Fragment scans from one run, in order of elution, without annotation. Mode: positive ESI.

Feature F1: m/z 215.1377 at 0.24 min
{"mz": [69.962, 71.941, 89.035, 112.923, 113.951, 123.080, 131.081, 131.962, 154.936, 154.976, 155.005, 156.000, 159.102, 172.942, 173.092, 173.128, 174.015, 198.129],
 "int": [112, 60, 93, 82, 1000, 94, 234, 128, 158, 870, 47, 56, 77, 62, 116, 462, 62, 185]}

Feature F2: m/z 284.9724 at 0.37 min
{"mz": [104.992, 120.965, 135.002, 159.074, 186.994, 202.969, 203.006, 203.026, 203.065, 225.034, 267.169, 268.190, 284.973],
 "int": [259, 356, 150, 17, 49, 859, 39, 25, 283, 665, 21, 20, 1000]}

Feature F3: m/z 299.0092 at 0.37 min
{"mz": [135.002, 186.999, 217.005, 217.082, 299.010],
 "int": [1000, 30, 76, 78, 522]}

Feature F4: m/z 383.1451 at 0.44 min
{"mz": [301.141, 323.181],
 "int": [1000, 34]}

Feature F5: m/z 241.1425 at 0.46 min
{"mz": [98.975, 107.085, 121.100, 140.002, 152.047, 153.056, 159.115, 163.076, 167.063, 180.979, 181.022, 181.086, 181.127, 206.125, 209.120, 223.096, 223.168, 241.141],
 "int": [323, 49, 61, 210, 50, 76, 56, 80, 46, 138, 49, 1000, 63, 71, 56, 305, 104, 369]}

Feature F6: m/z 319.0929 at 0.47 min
{"mz": [59.062, 121.026, 135.078, 138.995, 159.113, 233.034, 252.167, 266.172, 266.184, 270.141, 284.183, 284.196, 284.217, 301.186, 301.209, 302.167, 302.205, 319.091],
 "int": [76, 66, 40, 140, 40, 431, 50, 49, 49, 39, 55, 50, 46, 53, 72, 80, 124, 1000]}

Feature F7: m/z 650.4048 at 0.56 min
{"mz": [119.085, 219.174, 415.211, 432.240, 650.406],
 "int": [40, 529, 161, 28, 1000]}

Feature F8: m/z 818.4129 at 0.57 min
{"mz": [119.085, 135.081, 281.137, 387.181, 404.208, 415.212, 432.239, 818.415],
 "int": [98, 26, 62, 267, 177, 1000, 553, 292]}

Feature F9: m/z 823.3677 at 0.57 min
{"mz": [409.162, 437.193, 823.370],
 "int": [241, 1000, 334]}

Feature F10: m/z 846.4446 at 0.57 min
{"mz": [119.085, 135.080, 281.138, 295.117, 397.201, 415.210, 432.237, 846.441],
 "int": [144, 63, 148, 50, 54, 1000, 543, 201]}

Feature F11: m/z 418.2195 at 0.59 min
{"mz": [107.086, 117.070, 119.085, 120.088, 121.092, 122.093, 135.079, 136.084, 284.145, 298.152, 383.146, 383.248, 383.272, 400.185, 400.224, 400.281, 401.205, 418.220],
 "int": [23, 19, 400, 389, 117, 16, 45, 33, 20, 17, 36, 18, 15, 22, 28, 22, 61, 1000]}

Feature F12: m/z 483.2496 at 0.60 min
{"mz": [69.046, 119.085, 135.081, 281.139, 295.117, 415.212, 423.226, 423.243, 429.349, 447.348, 448.317, 466.160, 466.195, 466.351, 466.383, 481.698, 483.249],
 "int": [214, 106, 20, 20, 8, 234, 18, 6, 6, 15, 9, 6, 9, 6, 7, 6, 1000]}

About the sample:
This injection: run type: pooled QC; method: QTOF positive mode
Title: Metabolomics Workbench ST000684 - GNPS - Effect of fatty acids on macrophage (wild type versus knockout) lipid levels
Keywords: Metabolomics Workbench, ST000684, MS analysis
